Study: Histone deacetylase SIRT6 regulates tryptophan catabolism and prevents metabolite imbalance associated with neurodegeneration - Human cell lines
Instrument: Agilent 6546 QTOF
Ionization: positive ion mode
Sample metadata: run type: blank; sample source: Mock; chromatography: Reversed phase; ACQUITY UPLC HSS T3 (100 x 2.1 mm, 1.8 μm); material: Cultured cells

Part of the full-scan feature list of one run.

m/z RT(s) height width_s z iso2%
601.088 133 2.2e4 4 - -
144.076 133 2.1e4 6 - -
173.092 133 2.0e4 6 - -
206.101 133 2.0e4 8 - -
145.060 133 1.8e4 6 - -
280.138 133 1.8e4 6 - -
156.099 133 1.7e4 6 - -
677.992 133 1.4e4 5 - -
228.098 133 1.3e4 5 - -
132.076 133 1.2e4 5 - -
160.096 133 1.1e4 14 - -
233.113 133 1.1e4 9 - -
118.456 133 1.0e4 5 - -
246.144 133 1.0e4 5 - -
222.097 133 9.8e3 6 - -
118.468 133 9.2e3 5 - -
203.102 133 9.1e3 8 - -
158.117 135 7.5e4 5 1 -
384.197 135 7.4e4 5 - -
158.153 135 7.2e4 5 - -
85.076 135 6.8e4 5 - -
107.070 135 6.5e4 6 - -
204.122 135 6.3e4 5 - -
354.186 135 5.8e4 5 - -
310.112 135 5.7e4 19 - -
143.081 135 5.7e4 6 - -
286.248 135 5.3e4 5 - -
121.039 135 4.9e4 5 - -
91.039 135 4.7e4 6 - -
102.127 135 3.9e4 5 - -
200.114 135 3.9e4 5 - -
125.107 135 3.9e4 4 - -
169.097 135 3.7e4 5 - -
152.031 135 3.6e4 5 - -
208.154 135 3.5e4 5 - -
308.090 135 3.5e4 5 - -
302.182 135 3.5e4 5 - -
268.103 135 3.5e4 5 - -
275.008 135 3.5e4 5 - -
73.090 135 3.4e4 6 - -
227.150 135 3.4e4 5 - -
124.052 135 3.3e4 5 - -
318.176 135 3.3e4 5 - -
219.097 135 3.3e4 5 - -
211.155 135 3.1e4 6 - -
118.295 135 3.1e4 5 - -
192.168 135 2.9e4 8 - -
150.058 135 2.9e4 4 - -
171.112 135 2.9e4 5 - -
137.045 135 2.7e4 5 - -
118.310 135 2.7e4 5 - -
147.076 135 2.7e4 6 - -
176.128 135 2.6e4 6 - -
358.244 135 2.5e4 4 - -
357.984 135 2.5e4 10 - -
144.102 135 2.5e4 11 - -
276.154 135 2.4e4 5 - -
268.175 135 2.4e4 6 - -
293.133 135 2.4e4 5 - -
188.071 135 2.3e4 4 - -
212.139 135 2.3e4 5 - -
358.206 135 2.3e4 5 - -
89.059 135 2.2e4 6 - -
146.081 135 2.2e4 8 - -
266.159 135 2.1e4 6 - -
342.175 135 2.1e4 5 - -
231.097 135 2.0e4 5 - -
190.143 135 2.0e4 6 - -
145.097 135 1.9e4 6 - -
469.201 135 1.9e4 5 - -
63.044 135 1.9e4 6 - -
204.097 135 1.9e4 5 - -
348.176 135 1.9e4 5 - -
158.092 135 1.9e4 6 - -
280.150 135 1.8e4 5 - -
303.201 135 1.7e4 4 - -
386.201 135 1.7e4 5 - -
283.176 135 1.7e4 4 - -
294.154 135 1.6e4 5 - -
100.075 135 1.6e4 9 - -
573.029 135 1.6e4 6 - -
229.154 135 1.6e4 4 - -
257.159 135 1.6e4 5 - -
101.107 135 1.6e4 4 - -
279.154 135 1.5e4 5 - -
249.143 135 1.5e4 5 - -
124.066 135 1.5e4 5 - -
245.113 135 1.5e4 5 - -
321.165 135 1.4e4 5 - -
112.087 135 1.4e4 5 - -
219.133 135 1.4e4 6 - -
292.149 135 1.4e4 5 - -
172.133 135 1.4e4 6 - -
240.134 135 1.4e4 5 - -
197.090 135 1.4e4 4 - -
788.075 135 1.3e4 5 - -
97.076 135 1.3e4 5 - -
129.065 135 1.3e4 8 - -
284.170 135 1.3e4 9 - -
204.086 135 1.2e4 10 - -
